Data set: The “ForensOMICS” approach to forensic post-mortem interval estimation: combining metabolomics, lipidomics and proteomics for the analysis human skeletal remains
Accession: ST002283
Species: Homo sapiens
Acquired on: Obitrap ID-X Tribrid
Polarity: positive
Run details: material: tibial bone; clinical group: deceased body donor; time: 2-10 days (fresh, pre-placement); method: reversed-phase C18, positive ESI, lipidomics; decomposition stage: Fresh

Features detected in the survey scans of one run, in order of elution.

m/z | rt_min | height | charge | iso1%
1098.8007 | 11.57 | 6.3e5 | - | -
1037.7754 | 11.58 | 2.7e6 | 1 | 36
746.5632 | 11.58 | 2.4e6 | - | -
377.3274 | 11.58 | 2.4e6 | - | -
496.4218 | 11.58 | 2.1e6 | - | -
905.6961 | 11.58 | 2.1e6 | - | -
540.4478 | 11.58 | 2.1e6 | - | -
744.5842 | 11.58 | 2.1e6 | 1 | 38
394.3538 | 11.58 | 2.1e6 | - | -
688.5213 | 11.58 | 2.1e6 | 1 | 36
861.6705 | 11.58 | 2.0e6 | 1 | 33
790.5890 | 11.58 | 1.9e6 | - | -
700.5575 | 11.58 | 1.7e6 | 1 | 42
640.5366 | 11.58 | 1.7e6 | - | -
452.3957 | 11.58 | 1.6e6 | - | -
584.4740 | 11.58 | 1.6e6 | - | -
663.4550 | 11.58 | 1.5e6 | - | -
732.5474 | 11.58 | 1.5e6 | - | -
1141.8231 | 11.58 | 1.4e6 | 1 | 39
656.5319 | 11.58 | 1.4e6 | - | -
596.5106 | 11.58 | 1.4e6 | - | -
877.6653 | 11.58 | 1.4e6 | - | -
612.5050 | 11.58 | 1.2e6 | - | -
834.6156 | 11.58 | 1.2e6 | - | -
789.6138 | 11.58 | 1.2e6 | - | -
363.3114 | 11.58 | 1.2e6 | - | -
664.4603 | 11.58 | 1.2e6 | - | -
628.4997 | 11.58 | 1.0e6 | - | -
452.3592 | 11.58 | 1.0e6 | - | -
672.5265 | 11.58 | 9.9e5 | - | -
584.4379 | 11.58 | 9.8e5 | - | -
540.4115 | 11.58 | 9.8e5 | - | -
496.3855 | 11.58 | 9.7e5 | - | -
776.5734 | 11.58 | 9.5e5 | - | -
568.4788 | 11.58 | 9.4e5 | - | -
552.4839 | 11.58 | 9.0e5 | - | -
508.4581 | 11.58 | 8.9e5 | - | -
628.4637 | 11.58 | 8.8e5 | - | -
380.3382 | 11.58 | 8.4e5 | - | -
524.4527 | 11.58 | 8.3e5 | - | -
421.3537 | 11.58 | 8.2e5 | - | -
672.4907 | 11.58 | 7.7e5 | - | -
408.3693 | 11.58 | 7.4e5 | - | -
716.5519 | 11.58 | 7.2e5 | - | -
964.8519 | 11.58 | 7.1e5 | - | -
658.4752 | 11.58 | 7.0e5 | - | -
938.8359 | 11.58 | 6.8e5 | - | -
419.3167 | 11.58 | 6.4e5 | - | -
716.5164 | 11.58 | 5.7e5 | - | -
804.7806 | 11.59 | 8.3e5 | 1 | 59
651.7906 | 11.59 | 8.0e5 | - | -
865.6675 | 11.60 | 7.7e5 | - | -
553.7253 | 11.61 | 1.8e6 | - | -
637.1145 | 11.61 | 1.7e6 | - | -
539.0500 | 11.61 | 1.6e6 | - | -
594.9469 | 11.61 | 1.1e6 | - | -
627.1024 | 11.61 | 7.7e5 | - | -
1011.6897 | 11.61 | 6.5e5 | - | -
555.3538 | 11.61 | 6.4e5 | - | -
580.9309 | 11.61 | 6.2e5 | - | -
656.7874 | 11.61 | 6.1e5 | - | -
695.1477 | 11.61 | 6.0e5 | - | -
651.4561 | 11.62 | 1.2e6 | - | -
868.7400 | 11.62 | 5.6e5 | - | -
608.0984 | 11.62 | 5.4e5 | - | -
578.7475 | 11.63 | 7.5e5 | - | -
598.4202 | 11.63 | 6.1e5 | - | -
466.4106 | 11.63 | 5.6e5 | - | -
891.6823 | 11.63 | 7.3e5 | 1 | 50
927.8104 | 11.63 | 6.6e5 | - | -
583.4104 | 11.64 | 1.2e6 | - | -
537.6769 | 11.64 | 1.0e6 | - | -
504.7025 | 11.64 | 7.8e5 | - | -
656.4540 | 11.64 | 7.3e5 | - | -
554.3935 | 11.65 | 7.2e5 | - | -
539.3846 | 11.66 | 1.2e6 | - | -
508.3263 | 11.68 | 1.0e6 | - | -
793.5662 | 11.68 | 5.3e5 | - | -
920.7691 | 11.69 | 1.5e6 | 1 | 93
936.7645 | 11.69 | 6.7e5 | - | -
947.7881 | 11.69 | 6.3e5 | - | -
754.6919 | 11.69 | 6.0e5 | - | -
808.7341 | 11.70 | 1.7e6 | 1 | 51
946.7863 | 11.70 | 6.3e5 | - | -
890.7797 | 11.72 | 2.1e6 | - | -
916.7924 | 11.72 | 2.1e6 | - | -
936.8183 | 11.72 | 1.0e6 | - | -
880.7579 | 11.72 | 5.4e5 | - | -
513.3877 | 11.74 | 2.6e6 | - | -
548.3937 | 11.74 | 2.5e6 | - | -
519.0430 | 11.74 | 1.5e6 | 3 | 87
593.0886 | 11.74 | 1.4e6 | - | -
636.4465 | 11.74 | 1.2e6 | 3 | 144
622.4400 | 11.74 | 1.2e6 | - | -
567.0277 | 11.74 | 1.2e6 | - | -
607.7641 | 11.74 | 1.1e6 | - | -
469.3616 | 11.74 | 1.1e6 | - | -
612.4271 | 11.74 | 9.0e5 | - | -
602.9444 | 11.74 | 8.2e5 | - | -
479.3100 | 11.74 | 5.8e5 | - | -
461.3646 | 11.74 | 5.6e5 | - | -
599.8822 | 11.74 | 5.4e5 | - | -
563.4033 | 11.75 | 2.2e6 | - | -
940.7954 | 11.75 | 2.0e6 | 1 | 81
837.6938 | 11.75 | 1.9e6 | 1 | 50
700.6276 | 11.75 | 1.6e6 | - | -
811.6788 | 11.75 | 1.3e6 | 1 | 44
891.7034 | 11.75 | 1.3e6 | 1 | 74
917.7186 | 11.75 | 1.1e6 | 1 | 64
568.7351 | 11.75 | 1.1e6 | - | -
491.8766 | 11.75 | 1.1e6 | - | -
624.9576 | 11.75 | 7.9e5 | - | -
504.3679 | 11.75 | 6.7e5 | - | -
683.9726 | 11.75 | 5.6e5 | - | -
749.5400 | 11.75 | 5.6e5 | - | -
598.0861 | 11.77 | 9.9e5 | - | -
728.6589 | 11.78 | 1.1e6 | 1 | 59
701.6310 | 11.78 | 7.5e5 | - | -
564.0720 | 11.78 | 5.7e5 | - | -
863.7096 | 11.79 | 1.9e6 | 1 | 55
513.8894 | 11.79 | 1.8e6 | - | -
607.0953 | 11.79 | 1.7e6 | - | -
621.7706 | 11.79 | 1.6e6 | - | -
616.9600 | 11.79 | 1.2e6 | - | -
680.8070 | 11.79 | 8.2e5 | - | -
990.1795 | 11.79 | 5.8e5 | - | -
548.7283 | 11.80 | 2.1e6 | 3 | 61
885.7727 | 11.80 | 1.8e6 | - | -
705.5830 | 11.80 | 8.6e5 | - | -
534.0529 | 11.81 | 2.0e6 | - | -
932.7902 | 11.81 | 1.6e6 | - | -
906.7742 | 11.81 | 1.3e6 | - | -
935.8087 | 11.81 | 9.8e5 | 1 | 86
582.0376 | 11.81 | 8.6e5 | - | -
569.0694 | 11.81 | 7.8e5 | - | -
947.8456 | 11.81 | 5.5e5 | - | -
538.3457 | 11.82 | 5.6e5 | - | -
884.7696 | 11.83 | 2.6e6 | - | -
934.8047 | 11.83 | 2.1e6 | - | -
918.8104 | 11.83 | 2.1e6 | - | -
890.7799 | 11.83 | 1.8e6 | - | -
908.7891 | 11.83 | 1.7e6 | - | -
917.7987 | 11.83 | 1.1e6 | - | -
912.8024 | 11.83 | 1.0e6 | 1 | 78
933.7939 | 11.83 | 9.9e5 | - | -
907.7777 | 11.83 | 8.4e5 | - | -
962.8360 | 11.83 | 8.1e5 | - | -
948.8012 | 11.84 | 1.0e6 | - | -
642.1122 | 11.86 | 5.6e5 | - | -
567.6962 | 11.86 | 5.5e5 | - | -
927.7408 | 11.88 | 1.4e6 | 1 | 75
949.8041 | 11.88 | 8.4e5 | - | -
506.3933 | 11.88 | 7.0e5 | - | -
862.7838 | 11.91 | 1.6e6 | 1 | 50
938.7802 | 11.91 | 1.2e6 | 1 | 67
881.1169 | 11.91 | 7.0e5 | - | -
836.7684 | 11.91 | 6.8e5 | - | -
577.3671 | 11.91 | 6.2e5 | - | -
732.4622 | 11.91 | 6.0e5 | - | -
949.8614 | 11.91 | 5.9e5 | - | -
920.8269 | 11.92 | 2.1e6 | 1 | 74
841.6678 | 11.92 | 8.6e5 | 1 | 56
521.4567 | 11.93 | 6.2e5 | - | -
1012.1922 | 11.93 | 5.3e5 | - | -
948.8583 | 11.94 | 8.6e5 | - | -
827.4032 | 11.94 | 7.3e5 | - | -
853.7739 | 11.96 | 6.6e5 | - | -
547.4730 | 11.96 | 5.6e5 | - | -
889.8041 | 11.97 | 8.8e5 | - | -
867.6826 | 11.97 | 8.5e5 | 1 | 66
953.6491 | 11.97 | 8.3e5 | - | -
820.8119 | 11.97 | 6.7e5 | - | -
923.6380 | 11.99 | 2.3e6 | 1 | 55
865.5961 | 11.99 | 2.3e6 | 1 | 51
1185.8489 | 11.99 | 1.7e6 | - | -
797.4977 | 11.99 | 1.7e6 | 1 | 35
775.4850 | 11.99 | 1.6e6 | 1 | 47
888.1110 | 11.99 | 1.4e6 | 2 | 76
793.0648 | 11.99 | 1.4e6 | - | -
731.9609 | 11.99 | 1.2e6 | - | -
753.9734 | 11.99 | 1.2e6 | - | -
990.1792 | 11.99 | 1.1e6 | - | -
919.7064 | 11.99 | 1.1e6 | - | -
885.5497 | 11.99 | 8.7e5 | - | -
575.5036 | 11.99 | 7.7e5 | - | -
710.4492 | 11.99 | 6.7e5 | - | -
1098.7981 | 11.99 | 6.4e5 | - | -
687.9344 | 12.00 | 1.5e6 | 2 | 51
967.6639 | 12.00 | 1.1e6 | 2 | 105
557.4442 | 12.00 | 8.7e5 | - | -
859.1034 | 12.02 | 9.2e5 | - | -
915.8198 | 12.02 | 8.3e5 | - | -
946.7147 | 12.02 | 7.2e5 | - | -
572.9341 | 12.02 | 5.4e5 | - | -
945.6513 | 12.04 | 1.6e6 | 2 | 98
797.9995 | 12.04 | 1.3e6 | - | -
727.5278 | 12.04 | 7.1e5 | - | -
1011.6917 | 12.04 | 7.1e5 | 2 | 90
749.5401 | 12.04 | 7.0e5 | - | -
855.7426 | 12.04 | 6.9e5 | - | -
1186.8505 | 12.04 | 6.4e5 | - | -
945.7118 | 12.05 | 1.0e6 | - | -
989.6778 | 12.05 | 1.0e6 | 1 | 57
931.6353 | 12.05 | 8.4e5 | 2 | 132
519.7118 | 12.05 | 5.3e5 | - | -
775.9865 | 12.06 | 1.5e6 | 2 | 54
569.0693 | 12.06 | 6.7e5 | - | -
749.0385 | 12.07 | 2.5e6 | - | -
535.9023 | 12.07 | 2.3e6 | - | -
684.5622 | 12.07 | 2.0e6 | - | -
819.5110 | 12.07 | 1.2e6 | 2 | 102
893.6986 | 12.07 | 9.9e5 | 1 | 66
863.5374 | 12.07 | 8.9e5 | 2 | 70
598.4199 | 12.07 | 6.4e5 | - | -
596.7131 | 12.07 | 6.1e5 | - | -
469.8629 | 12.07 | 5.8e5 | - | -
380.3381 | 12.07 | 5.7e5 | - | -
641.5398 | 12.07 | 5.6e5 | - | -
793.5652 | 12.07 | 5.4e5 | - | -
638.9733 | 12.08 | 1.5e6 | - | -
612.7615 | 12.08 | 1.2e6 | - | -
940.8313 | 12.08 | 9.5e5 | 1 | 71
625.7290 | 12.08 | 6.2e5 | - | -
881.7595 | 12.08 | 6.1e5 | - | -
949.8019 | 12.10 | 8.7e5 | - | -
788.6096 | 12.10 | 2.6e6 | - | -
1009.7436 | 12.10 | 2.1e6 | - | -
921.6914 | 12.10 | 1.9e6 | - | -
640.5362 | 12.10 | 1.7e6 | - | -
790.5893 | 12.10 | 1.6e6 | - | -
870.7554 | 12.10 | 1.5e6 | - | -
659.5130 | 12.10 | 1.5e6 | - | -
1126.8297 | 12.10 | 1.4e6 | - | -
909.6226 | 12.10 | 1.2e6 | 2 | 126
844.7389 | 12.10 | 1.2e6 | 1 | 69
1082.8034 | 12.10 | 1.2e6 | - | -
994.7514 | 12.10 | 1.1e6 | - | -
776.5734 | 12.10 | 1.1e6 | - | -
841.5234 | 12.10 | 1.0e6 | - | -
946.6547 | 12.10 | 9.2e5 | - | -
903.1299 | 12.10 | 9.0e5 | - | -
948.8001 | 12.10 | 8.7e5 | - | -
950.7249 | 12.10 | 8.1e5 | - | -
958.8437 | 12.10 | 7.0e5 | 1 | 62
689.5239 | 12.10 | 7.0e5 | - | -
629.4694 | 12.10 | 6.6e5 | - | -
568.4788 | 12.10 | 6.4e5 | - | -
862.6734 | 12.10 | 6.2e5 | - | -
701.5610 | 12.10 | 6.2e5 | - | -
884.7703 | 12.10 | 6.1e5 | - | -
683.9725 | 12.10 | 5.9e5 | - | -
906.6997 | 12.10 | 5.6e5 | - | -
541.4507 | 12.10 | 5.3e5 | - | -
483.8791 | 12.13 | 1.1e6 | - | -
664.4599 | 12.13 | 9.3e5 | - | -
727.5273 | 12.13 | 8.4e5 | - | -
583.7448 | 12.13 | 8.0e5 | - | -
716.5521 | 12.13 | 6.9e5 | - | -
554.3938 | 12.16 | 6.3e5 | - | -
838.7740 | 12.16 | 5.6e5 | - | -
607.0954 | 12.18 | 1.9e6 | - | -
813.6942 | 12.18 | 1.2e6 | 1 | 60
567.3620 | 12.18 | 7.3e5 | - | -
810.7468 | 12.20 | 1.7e6 | - | -
782.7232 | 12.20 | 1.0e6 | - | -
583.4104 | 12.20 | 9.9e5 | - | -
932.8288 | 12.20 | 7.3e5 | - | -
514.3910 | 12.20 | 6.1e5 | - | -
564.0723 | 12.20 | 5.8e5 | - | -
478.9757 | 12.20 | 5.8e5 | - | -
1054.7729 | 12.20 | 5.5e5 | - | -
705.5140 | 12.20 | 5.4e5 | - | -
577.7444 | 12.21 | 2.5e6 | - | -
624.4560 | 12.21 | 2.2e6 | - | -
682.9994 | 12.21 | 1.9e6 | - | -
592.7543 | 12.21 | 1.8e6 | - | -
553.7254 | 12.21 | 1.4e6 | - | -
651.1217 | 12.21 | 1.3e6 | - | -
607.7640 | 12.21 | 1.2e6 | - | -
636.4465 | 12.21 | 1.2e6 | - | -
491.8765 | 12.21 | 1.1e6 | 2 | 33
524.7093 | 12.21 | 1.0e6 | 3 | 54
534.3875 | 12.21 | 9.9e5 | - | -
596.3782 | 12.21 | 7.8e5 | - | -
493.9858 | 12.21 | 7.7e5 | - | -
754.4750 | 12.21 | 7.2e5 | - | -
504.3682 | 12.21 | 7.0e5 | - | -
673.4954 | 12.21 | 6.0e5 | - | -
611.3882 | 12.21 | 5.9e5 | - | -
732.4620 | 12.21 | 5.8e5 | - | -
552.3523 | 12.22 | 9.4e5 | 3 | 82
627.1022 | 12.22 | 8.7e5 | - | -
539.7188 | 12.22 | 8.5e5 | - | -
668.9839 | 12.22 | 8.3e5 | - | -
508.6606 | 12.22 | 7.4e5 | - | -
621.8948 | 12.22 | 6.9e5 | - | -
978.8475 | 12.23 | 9.2e5 | 1 | 67
582.0373 | 12.23 | 6.0e5 | - | -
727.5271 | 12.23 | 5.5e5 | - | -
683.5009 | 12.23 | 5.3e5 | - | -
891.7406 | 12.24 | 2.5e6 | 1 | 64
955.7722 | 12.24 | 6.6e5 | 1 | 54
881.6984 | 12.24 | 6.5e5 | 1 | 64
504.7024 | 12.24 | 6.1e5 | - | -
539.3846 | 12.25 | 1.1e6 | - | -
537.6770 | 12.25 | 9.8e5 | - | -
509.6993 | 12.25 | 9.8e5 | - | -
627.4368 | 12.25 | 8.4e5 | - | -
794.7230 | 12.27 | 1.3e6 | - | -
568.7350 | 12.27 | 1.1e6 | - | -
651.7905 | 12.27 | 7.4e5 | - | -
1098.7994 | 12.27 | 5.6e5 | - | -
695.4818 | 12.27 | 5.3e5 | - | -
533.7184 | 12.28 | 2.1e6 | 3 | 75
912.8008 | 12.28 | 9.4e5 | 1 | 68
637.1150 | 12.28 | 8.1e5 | - | -
680.8069 | 12.28 | 7.4e5 | - | -
665.7970 | 12.28 | 7.3e5 | - | -
708.5118 | 12.28 | 5.6e5 | - | -
929.7564 | 12.28 | 2.5e6 | 1 | 58
563.4035 | 12.28 | 2.1e6 | 3 | 70
519.3775 | 12.28 | 1.6e6 | 3 | 47
622.1052 | 12.28 | 1.6e6 | - | -
549.0627 | 12.28 | 1.5e6 | - | -
598.0860 | 12.28 | 1.0e6 | - | -
642.1123 | 12.28 | 7.5e5 | - | -
607.4297 | 12.31 | 2.0e6 | - | -
539.0499 | 12.31 | 1.4e6 | - | -
940.8316 | 12.31 | 5.9e5 | - | -
705.0126 | 12.32 | 1.9e6 | - | -
554.0596 | 12.32 | 1.1e6 | - | -
656.7880 | 12.32 | 7.0e5 | - | -
578.7474 | 12.32 | 5.9e5 | - | -
593.0887 | 12.33 | 1.1e6 | - | -
583.0759 | 12.33 | 1.0e6 | - | -
891.8180 | 12.37 | 9.4e5 | - | -
905.8248 | 12.40 | 2.0e6 | - | -
869.6986 | 12.40 | 7.0e5 | - | -
864.7982 | 12.40 | 5.9e5 | - | -
1052.7665 | 12.41 | 2.5e6 | 1 | 77
858.6014 | 12.41 | 2.4e6 | 2 | 54
844.0853 | 12.41 | 2.3e6 | 2 | 63
1184.8433 | 12.41 | 2.2e6 | 1 | 64
902.6288 | 12.41 | 2.1e6 | - | -
687.4324 | 12.41 | 2.1e6 | 1 | 21
923.6378 | 12.41 | 2.0e6 | 2 | 110
709.4450 | 12.41 | 2.0e6 | 2 | 71
753.4713 | 12.41 | 1.9e6 | 2 | 66
866.0986 | 12.41 | 1.8e6 | - | -
890.8147 | 12.41 | 1.8e6 | - | -
887.6092 | 12.41 | 1.8e6 | 1 | 57
800.5603 | 12.41 | 1.7e6 | - | -
1141.8213 | 12.41 | 1.7e6 | - | -
945.6519 | 12.41 | 1.6e6 | - | -
797.4983 | 12.41 | 1.5e6 | 2 | 70
815.0781 | 12.41 | 1.5e6 | - | -
775.9877 | 12.41 | 1.4e6 | 2 | 65
965.7165 | 12.41 | 1.3e6 | - | -
910.1254 | 12.41 | 1.2e6 | - | -
819.5128 | 12.41 | 1.1e6 | - | -
549.4882 | 12.41 | 1.0e6 | - | -
841.5224 | 12.41 | 1.0e6 | 2 | 101
757.0358 | 12.41 | 9.9e5 | - | -
921.7074 | 12.41 | 9.5e5 | - | -
968.1654 | 12.41 | 9.5e5 | - | -
917.8361 | 12.41 | 7.7e5 | - | -
621.8968 | 12.41 | 7.0e5 | - | -
703.5386 | 12.41 | 6.4e5 | - | -
903.1284 | 12.41 | 6.1e5 | - | -
931.6372 | 12.42 | 9.6e5 | 1 | 60
1170.8572 | 12.42 | 9.3e5 | - | -
954.1506 | 12.42 | 7.6e5 | - | -
863.5354 | 12.42 | 7.0e5 | - | -
823.0763 | 12.42 | 6.3e5 | - | -
906.6992 | 12.42 | 6.2e5 | - | -
976.1651 | 12.42 | 5.5e5 | - | -
665.9219 | 12.44 | 1.5e6 | - | -
710.4497 | 12.44 | 7.1e5 | - | -
575.5038 | 12.44 | 1.6e6 | 1 | 60
735.0238 | 12.44 | 1.3e6 | - | -
946.6554 | 12.44 | 1.1e6 | - | -
601.5193 | 12.44 | 1.0e6 | 1 | 47
989.6757 | 12.44 | 9.3e5 | - | -
612.5038 | 12.44 | 9.0e5 | - | -
577.5193 | 12.44 | 8.6e5 | - | -
603.5349 | 12.44 | 7.9e5 | - | -
380.3384 | 12.44 | 7.0e5 | - | -
524.4523 | 12.44 | 6.6e5 | - | -
882.7518 | 12.45 | 8.3e5 | - | -
882.1354 | 12.48 | 1.2e6 | - | -
875.0847 | 12.48 | 6.1e5 | - | -
900.6953 | 12.49 | 1.2e6 | - | -
973.7447 | 12.49 | 8.6e5 | - | -
656.4535 | 12.49 | 6.6e5 | - | -
900.9365 | 12.49 | 6.4e5 | - | -
947.7279 | 12.50 | 1.3e6 | - | -
942.8474 | 12.52 | 1.6e6 | 1 | 57
924.6397 | 12.52 | 1.1e6 | - | -
895.7144 | 12.52 | 1.0e6 | - | -
932.1366 | 12.52 | 9.8e5 | - | -
